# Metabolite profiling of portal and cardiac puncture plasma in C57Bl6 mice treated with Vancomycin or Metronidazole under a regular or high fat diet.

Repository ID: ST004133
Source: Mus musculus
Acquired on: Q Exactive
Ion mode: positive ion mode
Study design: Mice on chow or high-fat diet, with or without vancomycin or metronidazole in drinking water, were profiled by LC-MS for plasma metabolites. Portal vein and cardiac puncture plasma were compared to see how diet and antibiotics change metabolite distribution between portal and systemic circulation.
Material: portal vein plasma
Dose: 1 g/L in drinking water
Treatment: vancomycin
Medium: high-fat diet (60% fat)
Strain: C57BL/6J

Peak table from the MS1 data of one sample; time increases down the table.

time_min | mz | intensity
5.24 | 235.091 | 2.7e5
5.24 | 505.888 | 1.5e5
5.24 | 478.259 | 2.9e5
5.24 | 496.270 | 2.3e5
5.25 | 120.047 | 6.6e5
5.25 | 280.148 | 8.1e5
5.26 | 273.046 | 1.2e6
5.26 | 238.092 | 4.3e5
5.26 | 515.363 | 2.0e5
5.26 | 260.073 | 7.7e5
5.26 | 624.437 | 3.9e5
5.27 | 704.491 | 2.2e5
5.27 | 734.013 | 1.5e5
5.29 | 79.019 | 9.1e5
5.30 | 595.417 | 3.9e5
5.30 | 257.111 | 3.0e5
5.30 | 80.020 | 1.2e6
5.30 | 173.077 | 1.9e5
5.31 | 551.629 | 2.9e5
5.31 | 704.992 | 2.1e5
5.32 | 211.043 | 2.7e5
5.32 | 550.626 | 5.6e5
5.32 | 141.000 | 4.1e5
5.33 | 675.972 | 2.2e5
5.33 | 204.101 | 1.5e5
5.33 | 486.342 | 1.5e5
5.34 | 233.062 | 6.2e5
5.34 | 518.350 | 1.9e5
5.35 | 190.992 | 1.5e5
5.35 | 675.470 | 3.0e5
5.35 | 245.073 | 1.6e5
5.36 | 364.119 | 8.4e5
5.36 | 342.137 | 6.9e5
5.36 | 162.075 | 4.8e5
5.36 | 180.086 | 3.3e5
5.36 | 223.987 | 2.5e5
5.36 | 202.068 | 1.6e5
5.36 | 244.077 | 1.0e6
5.37 | 566.396 | 2.4e5
5.37 | 509.696 | 1.8e5
